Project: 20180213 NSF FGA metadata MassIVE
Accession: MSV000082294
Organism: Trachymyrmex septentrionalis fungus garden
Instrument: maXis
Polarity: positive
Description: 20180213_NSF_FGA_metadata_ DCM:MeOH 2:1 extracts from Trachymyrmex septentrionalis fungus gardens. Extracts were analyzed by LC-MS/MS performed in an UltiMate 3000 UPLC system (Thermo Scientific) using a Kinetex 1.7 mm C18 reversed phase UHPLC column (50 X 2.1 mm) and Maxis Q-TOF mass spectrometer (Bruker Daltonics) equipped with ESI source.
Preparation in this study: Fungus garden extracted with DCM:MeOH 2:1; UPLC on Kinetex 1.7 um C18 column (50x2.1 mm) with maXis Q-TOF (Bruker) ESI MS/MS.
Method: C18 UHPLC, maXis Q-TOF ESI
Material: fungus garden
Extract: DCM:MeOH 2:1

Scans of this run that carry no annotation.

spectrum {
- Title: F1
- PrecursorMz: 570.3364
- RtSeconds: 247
(133.085 : 100)
(134.089 : 23)
(144.073 : 17)
(155.098 : 24)
(168.108 : 20)
(169.105 : 15)
(173.062 : 17)
(177.111 : 70)
(218.110 : 21)
(220.124 : 20)
(221.137 : 17)
(309.179 : 17)
(481.247 : 21)
(485.272 : 16)
}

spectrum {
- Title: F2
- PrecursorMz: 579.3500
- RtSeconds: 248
(102.063 : 22)
(117.087 : 15)
(124.078 : 15)
(131.067 : 12)
(133.083 : 100)
(134.090 : 13)
(137.058 : 26)
(146.100 : 12)
(161.118 : 17)
(166.090 : 15)
(177.113 : 65)
(204.078 : 16)
(374.785 : 16)
(531.578 : 18)
}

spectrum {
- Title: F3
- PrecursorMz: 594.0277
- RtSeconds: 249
(115.076 : 17)
(133.084 : 100)
(134.092 : 24)
(155.097 : 40)
(159.096 : 24)
(175.096 : 14)
(177.111 : 50)
(188.097 : 14)
(221.134 : 12)
(239.151 : 20)
(252.963 : 15)
(284.188 : 15)
(371.214 : 18)
(418.763 : 16)
}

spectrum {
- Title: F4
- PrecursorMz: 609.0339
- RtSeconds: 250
(98.987 : 15)
(102.065 : 31)
(116.079 : 13)
(133.086 : 100)
(144.073 : 15)
(155.095 : 16)
(166.099 : 16)
(177.102 : 21)
(187.100 : 16)
(289.168 : 16)
(359.181 : 19)
(435.217 : 19)
(457.539 : 14)
(587.000 : 16)
}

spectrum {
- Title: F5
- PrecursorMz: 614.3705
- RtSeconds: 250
(133.085 : 100)
(144.078 : 24)
(146.092 : 20)
(166.089 : 13)
(177.112 : 62)
(281.142 : 16)
(342.973 : 13)
(415.251 : 17)
(430.977 : 13)
(442.351 : 15)
(449.726 : 15)
(452.739 : 21)
(481.256 : 13)
(499.149 : 13)
}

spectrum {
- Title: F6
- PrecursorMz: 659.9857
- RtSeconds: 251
(122.027 : 12)
(133.082 : 18)
(217.036 : 16)
(262.124 : 22)
(303.998 : 12)
(318.999 : 14)
(335.777 : 14)
(518.005 : 14)
(539.965 : 12)
(602.017 : 100)
(603.052 : 26)
(619.949 : 12)
(637.964 : 15)
(641.467 : 13)
}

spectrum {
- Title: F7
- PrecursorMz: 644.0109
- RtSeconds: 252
(146.089 : 17)
(177.111 : 17)
(275.114 : 13)
(299.960 : 15)
(328.965 : 12)
(377.427 : 12)
(408.697 : 12)
(518.004 : 12)
(530.067 : 12)
(540.015 : 17)
(562.009 : 15)
(602.019 : 100)
(603.025 : 17)
(639.958 : 19)
}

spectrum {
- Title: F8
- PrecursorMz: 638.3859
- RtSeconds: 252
(124.076 : 24)
(131.067 : 21)
(133.084 : 29)
(145.013 : 12)
(155.098 : 12)
(168.103 : 10)
(175.092 : 13)
(177.110 : 28)
(316.860 : 10)
(348.996 : 12)
(478.041 : 12)
(490.017 : 14)
(602.029 : 100)
(603.029 : 10)
}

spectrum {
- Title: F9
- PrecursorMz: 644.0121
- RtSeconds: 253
(133.086 : 50)
(164.051 : 14)
(226.986 : 15)
(270.967 : 15)
(323.206 : 12)
(386.750 : 12)
(420.235 : 12)
(539.973 : 12)
(540.850 : 12)
(581.991 : 18)
(602.029 : 98)
(619.968 : 22)
(639.961 : 17)
(644.008 : 100)
}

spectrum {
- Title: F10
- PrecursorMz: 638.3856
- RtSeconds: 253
(133.085 : 42)
(136.073 : 15)
(144.073 : 16)
(155.097 : 14)
(182.938 : 13)
(221.140 : 31)
(232.129 : 13)
(456.001 : 25)
(486.276 : 17)
(512.561 : 13)
(540.011 : 14)
(582.011 : 15)
(602.018 : 100)
(635.536 : 14)
}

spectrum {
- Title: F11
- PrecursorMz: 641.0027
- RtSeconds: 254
(117.089 : 12)
(188.104 : 14)
(226.905 : 14)
(259.957 : 14)
(329.957 : 13)
(433.000 : 11)
(436.867 : 12)
(453.985 : 12)
(518.003 : 11)
(540.032 : 11)
(601.951 : 13)
(602.028 : 100)
(617.981 : 21)
(633.181 : 11)
}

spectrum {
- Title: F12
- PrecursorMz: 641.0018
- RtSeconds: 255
(133.084 : 11)
(168.001 : 7)
(214.910 : 8)
(298.684 : 8)
(507.193 : 8)
(536.968 : 7)
(543.556 : 8)
(562.013 : 8)
(600.762 : 8)
(602.020 : 100)
(602.121 : 10)
(603.017 : 21)
(604.038 : 8)
(622.023 : 8)
}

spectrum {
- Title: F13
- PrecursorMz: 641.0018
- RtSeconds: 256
(100.971 : 8)
(117.997 : 6)
(193.115 : 9)
(283.161 : 12)
(379.896 : 8)
(449.749 : 7)
(540.009 : 13)
(545.246 : 7)
(582.039 : 10)
(602.023 : 100)
(603.024 : 15)
(604.026 : 13)
(622.043 : 7)
(640.997 : 14)
}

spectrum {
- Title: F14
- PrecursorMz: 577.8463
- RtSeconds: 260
(102.066 : 22)
(124.080 : 19)
(133.083 : 100)
(176.954 : 13)
(177.111 : 49)
(196.083 : 15)
(221.141 : 29)
(226.982 : 13)
(324.813 : 12)
(340.217 : 12)
(424.827 : 14)
(437.239 : 23)
(445.372 : 12)
(535.282 : 15)
}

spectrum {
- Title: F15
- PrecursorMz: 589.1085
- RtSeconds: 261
(102.065 : 27)
(124.078 : 42)
(131.059 : 19)
(133.083 : 100)
(134.086 : 28)
(144.079 : 20)
(146.094 : 26)
(175.085 : 20)
(177.113 : 33)
(204.077 : 21)
(276.154 : 19)
(385.012 : 19)
(558.020 : 21)
(586.063 : 27)
}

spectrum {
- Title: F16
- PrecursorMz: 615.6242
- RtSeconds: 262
(102.062 : 31)
(115.072 : 22)
(124.085 : 42)
(133.063 : 18)
(133.085 : 100)
(155.095 : 17)
(161.061 : 17)
(177.112 : 69)
(188.083 : 17)
(221.137 : 18)
(232.128 : 18)
(265.165 : 16)
(287.137 : 18)
(481.257 : 19)
}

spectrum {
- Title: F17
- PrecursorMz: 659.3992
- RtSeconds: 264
(102.063 : 13)
(124.078 : 18)
(133.082 : 100)
(141.088 : 12)
(169.107 : 11)
(177.110 : 60)
(221.137 : 28)
(232.126 : 13)
(329.996 : 12)
(353.203 : 11)
(437.232 : 11)
(542.621 : 11)
(602.018 : 18)
(634.372 : 12)
}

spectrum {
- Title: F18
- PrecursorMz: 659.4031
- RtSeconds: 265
(96.922 : 20)
(102.068 : 20)
(124.074 : 18)
(133.086 : 100)
(148.012 : 21)
(177.110 : 48)
(178.005 : 22)
(188.106 : 48)
(221.135 : 52)
(265.164 : 21)
(441.266 : 20)
(540.000 : 21)
(602.029 : 43)
(641.009 : 45)
}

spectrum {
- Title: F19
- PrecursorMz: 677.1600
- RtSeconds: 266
(102.067 : 15)
(124.079 : 24)
(133.065 : 13)
(133.083 : 45)
(140.067 : 12)
(155.098 : 15)
(166.087 : 22)
(175.097 : 10)
(177.111 : 100)
(188.100 : 22)
(199.124 : 12)
(210.117 : 15)
(221.142 : 10)
(393.202 : 14)
}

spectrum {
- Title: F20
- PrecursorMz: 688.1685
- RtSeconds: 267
(124.081 : 13)
(131.072 : 12)
(133.084 : 100)
(144.077 : 13)
(155.098 : 26)
(177.110 : 80)
(179.024 : 10)
(196.085 : 22)
(199.121 : 11)
(221.137 : 21)
(223.147 : 12)
(265.163 : 19)
(639.372 : 10)
(649.983 : 10)
}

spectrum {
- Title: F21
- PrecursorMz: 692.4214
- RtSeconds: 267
(117.088 : 15)
(122.057 : 11)
(133.084 : 100)
(168.105 : 18)
(177.112 : 32)
(199.130 : 23)
(221.140 : 13)
(250.813 : 13)
(265.169 : 15)
(361.222 : 11)
(365.376 : 11)
(371.226 : 10)
(393.216 : 11)
(668.379 : 13)
}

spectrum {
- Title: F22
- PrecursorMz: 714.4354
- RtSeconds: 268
(124.079 : 14)
(133.085 : 100)
(146.094 : 10)
(146.160 : 7)
(159.100 : 8)
(168.105 : 10)
(177.111 : 37)
(178.116 : 7)
(188.103 : 9)
(221.139 : 11)
(232.128 : 8)
(265.164 : 13)
(503.295 : 7)
(695.641 : 6)
}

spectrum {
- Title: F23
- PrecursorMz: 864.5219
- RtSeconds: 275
(102.068 : 41)
(124.074 : 32)
(133.084 : 100)
(134.085 : 25)
(146.088 : 20)
(177.109 : 57)
(178.112 : 18)
(203.124 : 21)
(219.125 : 28)
(221.132 : 22)
(223.148 : 18)
(265.177 : 19)
(309.185 : 16)
(377.223 : 16)
}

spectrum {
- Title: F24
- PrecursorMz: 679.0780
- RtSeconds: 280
(102.066 : 18)
(102.088 : 10)
(113.054 : 21)
(133.085 : 100)
(146.095 : 18)
(166.090 : 13)
(177.112 : 90)
(188.100 : 19)
(199.127 : 10)
(221.138 : 29)
(283.173 : 12)
(423.251 : 14)
(437.234 : 10)
(439.232 : 10)
}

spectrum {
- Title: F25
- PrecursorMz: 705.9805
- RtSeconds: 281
(116.038 : 17)
(117.094 : 17)
(129.051 : 21)
(133.085 : 66)
(154.089 : 17)
(168.109 : 32)
(177.108 : 32)
(195.022 : 15)
(199.119 : 18)
(602.019 : 17)
(644.009 : 100)
(644.999 : 18)
(667.867 : 17)
(705.977 : 43)
}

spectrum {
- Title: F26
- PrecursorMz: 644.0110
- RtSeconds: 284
(116.910 : 11)
(133.083 : 12)
(168.106 : 24)
(229.912 : 12)
(321.202 : 11)
(334.143 : 16)
(414.975 : 11)
(461.253 : 24)
(540.008 : 14)
(582.022 : 23)
(602.027 : 100)
(604.040 : 11)
(619.974 : 14)
(644.013 : 88)
}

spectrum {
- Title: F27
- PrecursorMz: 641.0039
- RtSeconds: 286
(102.063 : 16)
(111.086 : 11)
(177.109 : 19)
(193.109 : 9)
(310.851 : 9)
(378.798 : 8)
(465.288 : 8)
(541.982 : 8)
(557.969 : 7)
(582.018 : 8)
(602.021 : 100)
(603.018 : 15)
(603.050 : 10)
(640.998 : 30)
}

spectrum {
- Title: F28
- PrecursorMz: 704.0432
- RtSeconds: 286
(168.855 : 11)
(209.087 : 11)
(221.149 : 14)
(235.788 : 20)
(349.110 : 15)
(359.158 : 14)
(372.038 : 10)
(429.984 : 10)
(602.030 : 17)
(603.041 : 16)
(606.208 : 12)
(644.004 : 100)
(645.011 : 29)
(667.976 : 10)
}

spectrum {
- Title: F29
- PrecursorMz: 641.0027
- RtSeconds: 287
(166.089 : 20)
(167.126 : 13)
(175.089 : 13)
(192.089 : 17)
(230.985 : 14)
(232.937 : 19)
(427.218 : 15)
(455.991 : 14)
(562.011 : 13)
(601.936 : 21)
(602.023 : 100)
(603.031 : 45)
(617.986 : 14)
(640.998 : 29)
}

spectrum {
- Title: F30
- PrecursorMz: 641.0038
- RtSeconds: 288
(308.934 : 15)
(311.043 : 10)
(318.996 : 9)
(442.689 : 9)
(444.753 : 8)
(518.024 : 8)
(540.020 : 8)
(580.844 : 9)
(602.023 : 100)
(603.011 : 8)
(603.035 : 10)
(622.040 : 11)
(632.008 : 14)
(641.002 : 53)
}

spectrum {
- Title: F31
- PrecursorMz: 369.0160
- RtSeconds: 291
(107.034 : 75)
(218.005 : 48)
(243.787 : 46)
(244.972 : 74)
(270.983 : 52)
(271.934 : 74)
(280.973 : 59)
(287.207 : 71)
(309.254 : 44)
(310.256 : 57)
(321.115 : 54)
(329.000 : 54)
(329.190 : 100)
(339.991 : 51)
}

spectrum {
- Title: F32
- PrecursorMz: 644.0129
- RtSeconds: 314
(194.008 : 12)
(210.128 : 9)
(228.967 : 11)
(289.999 : 11)
(393.028 : 10)
(397.104 : 10)
(433.993 : 12)
(454.045 : 13)
(505.779 : 10)
(518.001 : 19)
(587.859 : 11)
(602.022 : 100)
(639.980 : 13)
(644.012 : 33)
}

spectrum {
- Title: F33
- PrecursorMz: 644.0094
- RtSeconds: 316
(217.110 : 14)
(269.954 : 15)
(274.876 : 22)
(355.134 : 17)
(372.920 : 19)
(427.728 : 13)
(501.103 : 15)
(518.037 : 20)
(582.010 : 21)
(602.021 : 45)
(610.006 : 14)
(641.013 : 16)
(642.321 : 18)
(644.009 : 100)
}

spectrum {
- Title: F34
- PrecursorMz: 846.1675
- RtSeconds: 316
(220.922 : 5)
(225.145 : 36)
(226.157 : 6)
(242.003 : 4)
(370.811 : 5)
(415.058 : 5)
(416.199 : 4)
(417.959 : 4)
(485.821 : 5)
(496.323 : 4)
(510.362 : 4)
(644.011 : 100)
(645.015 : 11)
(739.778 : 5)
}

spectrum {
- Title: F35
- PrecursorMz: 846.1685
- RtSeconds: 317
(140.067 : 15)
(160.004 : 14)
(223.102 : 10)
(225.180 : 16)
(523.476 : 9)
(543.000 : 12)
(607.061 : 13)
(609.075 : 11)
(644.003 : 100)
(645.015 : 13)
(645.059 : 10)
(693.038 : 11)
(726.073 : 10)
(800.834 : 11)
}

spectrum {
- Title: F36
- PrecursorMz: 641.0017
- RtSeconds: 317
(280.116 : 8)
(280.917 : 10)
(310.990 : 11)
(503.007 : 11)
(520.007 : 9)
(534.971 : 10)
(544.187 : 9)
(582.010 : 17)
(583.040 : 15)
(602.021 : 100)
(602.130 : 12)
(603.012 : 9)
(604.016 : 16)
(606.079 : 12)
}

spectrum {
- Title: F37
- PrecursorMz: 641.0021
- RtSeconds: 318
(141.109 : 18)
(169.985 : 20)
(221.139 : 22)
(225.163 : 22)
(232.091 : 20)
(279.993 : 23)
(311.255 : 22)
(317.986 : 25)
(318.992 : 18)
(530.911 : 17)
(542.006 : 17)
(602.020 : 100)
(602.073 : 23)
(641.008 : 21)
}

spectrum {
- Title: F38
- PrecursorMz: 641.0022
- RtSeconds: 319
(162.074 : 14)
(195.023 : 18)
(301.127 : 22)
(331.954 : 24)
(332.139 : 29)
(348.078 : 16)
(397.059 : 22)
(401.909 : 15)
(539.996 : 19)
(562.092 : 17)
(583.266 : 22)
(600.877 : 14)
(602.018 : 100)
(603.024 : 16)
}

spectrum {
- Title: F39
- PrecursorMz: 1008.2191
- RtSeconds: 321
(296.881 : 9)
(331.134 : 8)
(331.929 : 9)
(363.216 : 8)
(471.901 : 13)
(540.016 : 10)
(601.229 : 9)
(622.038 : 100)
(622.150 : 8)
(623.032 : 20)
(624.042 : 19)
(676.324 : 13)
(679.961 : 9)
(905.936 : 11)
}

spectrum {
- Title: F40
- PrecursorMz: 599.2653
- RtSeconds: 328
(107.085 : 13)
(142.934 : 21)
(157.051 : 10)
(157.104 : 13)
(158.101 : 18)
(168.087 : 17)
(181.096 : 15)
(192.867 : 11)
(220.870 : 11)
(240.174 : 63)
(311.125 : 100)
(312.129 : 36)
(340.941 : 18)
(426.014 : 14)
}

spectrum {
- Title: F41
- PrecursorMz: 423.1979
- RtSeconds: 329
(183.100 : 5)
(189.037 : 8)
(189.093 : 9)
(202.106 : 7)
(221.139 : 7)
(228.815 : 9)
(242.782 : 7)
(257.195 : 9)
(279.250 : 8)
(294.071 : 8)
(311.137 : 9)
(368.798 : 9)
(393.018 : 6)
(423.193 : 100)
}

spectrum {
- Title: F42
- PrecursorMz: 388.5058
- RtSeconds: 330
(99.080 : 32)
(119.047 : 51)
(136.920 : 52)
(149.020 : 46)
(154.933 : 100)
(172.943 : 50)
(180.061 : 28)
(190.950 : 43)
(199.144 : 26)
(305.113 : 32)
(323.116 : 54)
(326.874 : 33)
(341.128 : 70)
(342.141 : 35)
}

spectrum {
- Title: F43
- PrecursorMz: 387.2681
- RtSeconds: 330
(120.909 : 6)
(136.920 : 15)
(154.930 : 7)
(157.096 : 6)
(168.086 : 6)
(175.017 : 12)
(225.256 : 6)
(270.219 : 6)
(272.013 : 6)
(274.047 : 7)
(290.004 : 8)
(305.104 : 14)
(341.120 : 8)
(387.271 : 100)
}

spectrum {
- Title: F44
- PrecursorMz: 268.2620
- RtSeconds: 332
(95.086 : 10)
(97.104 : 6)
(99.967 : 10)
(111.065 : 5)
(173.146 : 5)
(174.971 : 4)
(184.829 : 8)
(196.087 : 5)
(206.123 : 4)
(211.211 : 7)
(224.126 : 10)
(250.079 : 5)
(266.176 : 6)
(268.263 : 100)
}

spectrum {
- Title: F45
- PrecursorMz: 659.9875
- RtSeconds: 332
(169.108 : 7)
(268.263 : 100)
(268.310 : 6)
(269.265 : 46)
(309.932 : 6)
(310.197 : 6)
(329.313 : 33)
(330.317 : 14)
(374.996 : 8)
(400.248 : 6)
(440.196 : 9)
(463.141 : 9)
(494.261 : 7)
(600.090 : 7)
}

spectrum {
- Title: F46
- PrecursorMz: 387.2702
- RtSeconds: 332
(136.922 : 8)
(152.977 : 10)
(161.968 : 12)
(165.082 : 8)
(186.919 : 5)
(186.998 : 9)
(204.875 : 6)
(207.031 : 6)
(243.018 : 11)
(258.097 : 9)
(328.206 : 5)
(339.313 : 7)
(369.119 : 7)
(387.266 : 100)
}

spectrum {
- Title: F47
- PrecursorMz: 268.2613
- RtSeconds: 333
(109.098 : 8)
(169.989 : 5)
(171.976 : 5)
(186.833 : 3)
(188.822 : 5)
(195.140 : 4)
(211.201 : 14)
(223.077 : 5)
(268.260 : 100)
}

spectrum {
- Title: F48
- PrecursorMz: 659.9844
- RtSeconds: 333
(211.208 : 6)
(268.261 : 100)
(269.259 : 8)
(270.277 : 6)
(322.222 : 5)
(329.303 : 18)
(329.338 : 5)
(330.317 : 20)
(351.321 : 6)
(421.999 : 6)
(464.694 : 5)
(602.022 : 11)
(603.018 : 5)
(659.983 : 6)
}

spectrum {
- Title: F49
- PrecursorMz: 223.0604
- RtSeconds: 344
(107.054 : 47)
(114.947 : 28)
(125.062 : 26)
(132.038 : 27)
(138.067 : 50)
(139.076 : 28)
(147.073 : 65)
(156.080 : 70)
(191.000 : 79)
(198.959 : 26)
(201.023 : 31)
(207.028 : 100)
(209.010 : 86)
(219.175 : 53)
}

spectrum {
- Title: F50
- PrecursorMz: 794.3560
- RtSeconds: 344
(219.168 : 8)
(292.203 : 19)
(326.870 : 8)
(352.223 : 8)
(373.976 : 8)
(378.240 : 8)
(413.233 : 8)
(425.079 : 8)
(449.305 : 9)
(451.211 : 8)
(554.306 : 9)
(675.323 : 11)
(734.331 : 30)
(794.354 : 100)
}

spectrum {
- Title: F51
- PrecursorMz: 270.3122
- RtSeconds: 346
(158.167 : 7)
(158.187 : 35)
(159.188 : 7)
(185.015 : 3)
(191.152 : 4)
(226.225 : 2)
(234.850 : 4)
(234.923 : 1)
(244.177 : 3)
(262.894 : 2)
(270.312 : 100)
}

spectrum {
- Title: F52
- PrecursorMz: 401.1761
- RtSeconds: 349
(136.920 : 100)
(154.930 : 64)
(165.084 : 23)
(172.942 : 81)
(181.116 : 12)
(190.944 : 23)
(191.950 : 12)
(223.194 : 16)
(256.163 : 13)
(277.960 : 14)
(319.126 : 23)
(337.132 : 24)
(355.147 : 67)
(367.145 : 12)
}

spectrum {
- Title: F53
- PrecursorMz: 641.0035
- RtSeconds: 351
(142.937 : 37)
(155.914 : 44)
(189.115 : 38)
(325.145 : 43)
(340.162 : 40)
(353.190 : 46)
(413.020 : 40)
(502.065 : 39)
(539.929 : 39)
(568.100 : 58)
(602.023 : 100)
(603.027 : 52)
(639.305 : 68)
(641.005 : 44)
}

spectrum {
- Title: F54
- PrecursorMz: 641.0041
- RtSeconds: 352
(324.867 : 10)
(392.997 : 17)
(503.102 : 11)
(507.115 : 15)
(561.009 : 12)
(580.297 : 10)
(597.496 : 22)
(601.013 : 10)
(602.023 : 100)
(603.031 : 12)
(605.014 : 11)
(617.972 : 9)
(624.003 : 15)
(637.979 : 11)
}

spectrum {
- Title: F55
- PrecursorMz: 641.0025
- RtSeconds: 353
(143.068 : 33)
(317.989 : 18)
(324.922 : 17)
(334.690 : 23)
(341.083 : 20)
(401.264 : 23)
(429.007 : 21)
(466.958 : 27)
(518.004 : 25)
(520.270 : 19)
(540.938 : 22)
(579.754 : 18)
(602.024 : 100)
(603.017 : 23)
}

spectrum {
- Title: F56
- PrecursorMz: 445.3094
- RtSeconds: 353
(131.033 : 16)
(145.095 : 7)
(154.932 : 9)
(173.093 : 9)
(188.905 : 6)
(214.979 : 6)
(219.037 : 8)
(246.941 : 9)
(317.121 : 8)
(331.219 : 7)
(362.198 : 8)
(373.155 : 8)
(438.187 : 9)
(445.310 : 100)
}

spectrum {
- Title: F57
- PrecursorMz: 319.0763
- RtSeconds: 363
(127.056 : 15)
(128.058 : 9)
(143.046 : 8)
(145.062 : 22)
(146.070 : 7)
(149.094 : 11)
(155.059 : 100)
(180.016 : 7)
(191.014 : 19)
(220.165 : 8)
(221.133 : 8)
(260.853 : 7)
(267.118 : 7)
(291.135 : 8)
}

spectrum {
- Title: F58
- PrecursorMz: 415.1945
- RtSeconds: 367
(136.922 : 84)
(138.914 : 25)
(154.931 : 61)
(156.923 : 13)
(165.087 : 100)
(172.941 : 77)
(179.103 : 15)
(181.117 : 14)
(190.951 : 36)
(241.144 : 14)
(351.148 : 26)
(352.156 : 21)
(369.161 : 28)
(370.175 : 16)
}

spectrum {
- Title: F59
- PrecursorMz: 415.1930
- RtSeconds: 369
(120.922 : 11)
(123.028 : 11)
(133.065 : 10)
(136.921 : 100)
(154.931 : 67)
(165.089 : 15)
(172.937 : 13)
(190.951 : 31)
(192.939 : 11)
(240.100 : 10)
(271.197 : 15)
(333.136 : 24)
(369.160 : 21)
(370.158 : 14)
}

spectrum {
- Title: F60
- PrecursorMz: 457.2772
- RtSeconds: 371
(119.087 : 8)
(136.921 : 12)
(143.088 : 6)
(154.929 : 18)
(164.967 : 10)
(172.943 : 15)
(177.165 : 5)
(217.108 : 6)
(287.202 : 5)
(333.134 : 13)
(351.152 : 6)
(352.141 : 6)
(394.203 : 5)
(457.273 : 100)
}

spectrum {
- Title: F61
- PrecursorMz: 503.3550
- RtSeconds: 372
(150.997 : 4)
(174.937 : 3)
(239.102 : 4)
(257.108 : 5)
(297.179 : 5)
(310.082 : 6)
(311.208 : 5)
(323.071 : 6)
(333.094 : 4)
(343.192 : 4)
(403.244 : 5)
(404.198 : 4)
(455.986 : 4)
(503.354 : 100)
}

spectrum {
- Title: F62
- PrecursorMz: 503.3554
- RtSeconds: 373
(105.068 : 7)
(118.086 : 6)
(178.999 : 11)
(182.074 : 9)
(196.097 : 7)
(196.895 : 8)
(230.885 : 6)
(239.092 : 12)
(240.093 : 7)
(265.114 : 8)
(297.125 : 6)
(302.066 : 8)
(347.004 : 7)
(503.351 : 100)
}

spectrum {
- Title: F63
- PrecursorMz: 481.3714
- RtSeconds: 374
(151.107 : 15)
(155.067 : 18)
(167.992 : 17)
(251.150 : 16)
(282.098 : 17)
(293.137 : 14)
(297.024 : 20)
(317.976 : 19)
(395.006 : 17)
(418.261 : 17)
(422.128 : 17)
(442.288 : 18)
(478.424 : 15)
(479.259 : 100)
}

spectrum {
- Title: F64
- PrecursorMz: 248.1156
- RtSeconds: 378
(123.010 : 29)
(124.009 : 33)
(127.004 : 36)
(143.056 : 20)
(167.000 : 100)
(177.037 : 34)
(180.949 : 15)
(185.021 : 39)
(187.159 : 15)
(203.021 : 84)
(203.132 : 20)
(221.031 : 43)
(229.169 : 35)
(248.116 : 27)
}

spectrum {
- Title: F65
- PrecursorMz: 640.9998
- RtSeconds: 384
(144.095 : 35)
(159.079 : 33)
(175.101 : 27)
(176.128 : 29)
(205.084 : 45)
(247.130 : 32)
(267.130 : 37)
(315.038 : 37)
(365.156 : 37)
(391.977 : 34)
(543.298 : 43)
(580.838 : 31)
(602.030 : 100)
(640.998 : 56)
}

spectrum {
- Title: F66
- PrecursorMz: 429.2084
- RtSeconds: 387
(136.920 : 100)
(147.118 : 19)
(151.095 : 12)
(152.887 : 10)
(154.929 : 68)
(156.932 : 12)
(166.088 : 9)
(172.944 : 13)
(190.949 : 41)
(227.929 : 10)
(245.132 : 9)
(308.947 : 9)
(347.156 : 15)
(383.182 : 12)
}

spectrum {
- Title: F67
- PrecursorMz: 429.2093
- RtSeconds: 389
(119.060 : 11)
(136.919 : 100)
(139.082 : 9)
(154.932 : 52)
(172.941 : 37)
(174.941 : 10)
(190.953 : 37)
(244.155 : 10)
(272.848 : 8)
(347.158 : 26)
(349.151 : 11)
(365.169 : 11)
(377.160 : 8)
(383.177 : 30)
}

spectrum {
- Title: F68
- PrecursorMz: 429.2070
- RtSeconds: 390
(136.917 : 100)
(154.931 : 77)
(157.085 : 34)
(172.939 : 35)
(190.952 : 25)
(225.105 : 15)
(233.020 : 21)
(242.115 : 12)
(299.831 : 13)
(347.164 : 12)
(348.129 : 14)
(348.172 : 17)
(365.162 : 28)
(383.174 : 26)
}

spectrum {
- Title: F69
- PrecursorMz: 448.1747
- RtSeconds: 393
(131.973 : 15)
(156.024 : 19)
(158.967 : 14)
(186.036 : 11)
(229.146 : 13)
(342.244 : 8)
(359.128 : 10)
(383.182 : 11)
(384.213 : 11)
(404.182 : 100)
(405.189 : 39)
(406.179 : 10)
(413.249 : 8)
(437.852 : 8)
}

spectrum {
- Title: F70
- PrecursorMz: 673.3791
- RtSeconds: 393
(101.058 : 20)
(111.042 : 23)
(129.050 : 22)
(147.062 : 20)
(155.068 : 69)
(173.078 : 100)
(211.132 : 40)
(217.104 : 71)
(255.158 : 87)
(345.149 : 31)
(401.212 : 53)
(402.220 : 21)
(445.235 : 19)
(673.379 : 60)
}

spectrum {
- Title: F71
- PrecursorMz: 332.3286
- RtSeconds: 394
(123.113 : 14)
(164.875 : 13)
(169.075 : 5)
(187.105 : 11)
(216.173 : 20)
(231.108 : 8)
(240.266 : 100)
(241.268 : 24)
(246.012 : 10)
(246.992 : 13)
(269.260 : 13)
(332.324 : 94)
}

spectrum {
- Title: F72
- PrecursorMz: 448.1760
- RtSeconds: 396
(115.029 : 6)
(120.060 : 9)
(120.913 : 5)
(137.056 : 8)
(167.993 : 6)
(175.088 : 6)
(232.036 : 8)
(334.034 : 5)
(368.107 : 5)
(404.185 : 40)
(406.180 : 5)
(422.307 : 6)
(446.335 : 5)
(448.174 : 100)
}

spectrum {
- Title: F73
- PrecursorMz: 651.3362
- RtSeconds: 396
(134.101 : 6)
(176.101 : 7)
(184.070 : 8)
(221.131 : 7)
(234.915 : 6)
(244.078 : 7)
(265.062 : 6)
(326.030 : 7)
(391.154 : 7)
(407.102 : 6)
(436.216 : 6)
(496.300 : 7)
(532.290 : 9)
(651.337 : 100)
}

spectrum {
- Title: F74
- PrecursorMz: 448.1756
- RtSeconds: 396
(109.064 : 5)
(155.012 : 5)
(167.995 : 5)
(217.154 : 4)
(218.123 : 5)
(219.198 : 4)
(236.128 : 4)
(277.129 : 5)
(369.304 : 5)
(385.106 : 6)
(386.123 : 4)
(404.184 : 58)
(405.183 : 16)
(448.175 : 100)
}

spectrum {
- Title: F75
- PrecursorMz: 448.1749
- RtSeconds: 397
(109.094 : 9)
(133.062 : 7)
(161.056 : 7)
(167.994 : 13)
(189.090 : 7)
(218.123 : 12)
(232.036 : 16)
(241.065 : 9)
(327.223 : 9)
(349.181 : 11)
(385.116 : 8)
(404.186 : 71)
(405.189 : 14)
(448.177 : 100)
}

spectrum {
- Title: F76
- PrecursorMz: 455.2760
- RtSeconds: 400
(108.086 : 9)
(135.076 : 6)
(173.133 : 6)
(196.002 : 4)
(198.118 : 4)
(207.047 : 5)
(281.052 : 4)
(339.161 : 15)
(376.174 : 4)
(393.193 : 14)
(394.202 : 8)
(413.260 : 4)
(417.214 : 5)
(455.274 : 100)
}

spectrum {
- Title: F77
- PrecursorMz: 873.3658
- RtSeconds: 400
(251.022 : 3)
(356.100 : 4)
(379.147 : 3)
(382.101 : 3)
(404.186 : 16)
(448.175 : 100)
(449.178 : 15)
(450.169 : 8)
(451.179 : 5)
(506.170 : 3)
(533.052 : 3)
(579.037 : 3)
(770.968 : 3)
(819.312 : 3)
}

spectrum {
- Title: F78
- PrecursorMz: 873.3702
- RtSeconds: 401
(132.068 : 5)
(177.095 : 5)
(190.845 : 4)
(404.185 : 11)
(448.131 : 7)
(448.176 : 100)
(449.177 : 33)
(449.268 : 4)
(450.174 : 11)
(452.949 : 5)
(455.279 : 5)
(527.657 : 4)
(587.275 : 4)
(785.896 : 4)
}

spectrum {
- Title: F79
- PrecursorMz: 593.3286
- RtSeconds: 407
(227.115 : 7)
(283.257 : 8)
(313.208 : 6)
(324.140 : 7)
(330.855 : 8)
(367.936 : 12)
(385.238 : 6)
(391.979 : 11)
(410.250 : 6)
(479.245 : 7)
(574.328 : 6)
(577.307 : 8)
(590.340 : 6)
(593.326 : 100)
}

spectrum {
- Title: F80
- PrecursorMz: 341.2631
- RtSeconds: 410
(121.065 : 4)
(135.073 : 3)
(175.107 : 3)
(175.135 : 5)
(191.142 : 100)
(192.145 : 14)
(193.149 : 6)
(203.097 : 3)
(262.260 : 6)
(271.157 : 3)
(313.172 : 3)
(325.240 : 3)
(339.218 : 4)
(341.268 : 57)
}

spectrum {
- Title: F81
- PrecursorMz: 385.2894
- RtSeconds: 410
(187.109 : 6)
(259.175 : 5)
(293.177 : 2)
(315.226 : 5)
(323.126 : 3)
(324.326 : 23)
(325.221 : 5)
(325.324 : 19)
(327.158 : 5)
(341.212 : 5)
(382.948 : 3)
(385.291 : 100)
}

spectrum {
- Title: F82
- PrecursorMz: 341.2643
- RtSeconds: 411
(147.008 : 16)
(171.132 : 15)
(175.118 : 11)
(191.143 : 100)
(191.171 : 8)
(193.150 : 14)
(212.003 : 10)
(212.060 : 18)
(225.126 : 8)
(257.267 : 12)
(301.088 : 9)
(322.276 : 12)
(325.221 : 12)
(341.262 : 53)
}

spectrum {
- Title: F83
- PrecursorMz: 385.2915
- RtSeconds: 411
(105.029 : 12)
(132.053 : 15)
(134.073 : 16)
(185.128 : 12)
(233.184 : 10)
(254.303 : 5)
(301.027 : 7)
(301.219 : 7)
(311.283 : 14)
(317.226 : 11)
(324.326 : 70)
(325.340 : 19)
(370.074 : 11)
(385.290 : 100)
}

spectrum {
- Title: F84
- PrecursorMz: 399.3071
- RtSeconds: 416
(156.903 : 9)
(165.095 : 12)
(210.062 : 5)
(222.035 : 9)
(239.040 : 5)
(295.246 : 11)
(299.183 : 7)
(315.153 : 5)
(316.011 : 5)
(381.264 : 7)
(395.959 : 7)
(397.200 : 14)
(397.233 : 6)
(399.304 : 100)
}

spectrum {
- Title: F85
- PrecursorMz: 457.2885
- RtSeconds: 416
(105.067 : 12)
(107.967 : 14)
(131.082 : 19)
(191.132 : 14)
(194.110 : 10)
(226.151 : 13)
(231.118 : 12)
(239.111 : 11)
(243.082 : 13)
(249.183 : 13)
(267.005 : 10)
(377.314 : 12)
(411.229 : 10)
(457.288 : 100)
}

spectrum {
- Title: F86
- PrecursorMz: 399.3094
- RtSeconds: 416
(102.053 : 9)
(115.939 : 7)
(115.955 : 7)
(133.969 : 14)
(157.100 : 7)
(182.020 : 7)
(195.056 : 8)
(290.925 : 8)
(301.087 : 8)
(337.186 : 5)
(349.979 : 6)
(379.029 : 7)
(393.960 : 8)
(399.304 : 100)
}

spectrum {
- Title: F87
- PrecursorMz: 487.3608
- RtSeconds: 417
(160.987 : 6)
(173.129 : 8)
(183.938 : 9)
(189.876 : 6)
(193.047 : 7)
(237.126 : 8)
(262.090 : 5)
(269.803 : 6)
(293.169 : 5)
(307.948 : 12)
(372.980 : 9)
(384.064 : 7)
(403.938 : 9)
(487.363 : 100)
}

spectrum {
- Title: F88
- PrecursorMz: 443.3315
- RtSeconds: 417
(125.064 : 7)
(173.066 : 7)
(177.096 : 5)
(191.110 : 4)
(212.055 : 5)
(237.074 : 3)
(306.814 : 5)
(332.326 : 7)
(341.177 : 4)
(360.255 : 4)
(370.255 : 5)
(441.220 : 15)
(443.334 : 100)
}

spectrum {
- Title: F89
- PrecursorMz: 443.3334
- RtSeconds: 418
(155.008 : 11)
(158.902 : 3)
(225.095 : 13)
(239.103 : 8)
(323.229 : 7)
(341.241 : 8)
(342.241 : 6)
(343.075 : 7)
(359.234 : 5)
(367.801 : 12)
(401.239 : 8)
(440.695 : 4)
(441.224 : 29)
(443.330 : 100)
}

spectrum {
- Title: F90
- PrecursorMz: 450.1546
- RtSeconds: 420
(107.046 : 8)
(119.044 : 9)
(135.079 : 100)
(135.144 : 7)
(136.084 : 7)
(145.092 : 7)
(170.092 : 7)
(186.074 : 6)
(200.115 : 7)
(205.071 : 9)
(223.151 : 6)
(316.077 : 15)
(394.104 : 11)
(415.283 : 6)
}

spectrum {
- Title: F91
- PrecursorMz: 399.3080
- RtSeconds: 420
(126.966 : 10)
(133.969 : 13)
(212.995 : 12)
(247.128 : 10)
(308.123 : 11)
(311.137 : 10)
(315.176 : 11)
(317.999 : 12)
(348.979 : 9)
(359.184 : 15)
(395.994 : 14)
(397.225 : 14)
(397.424 : 14)
(399.306 : 100)
}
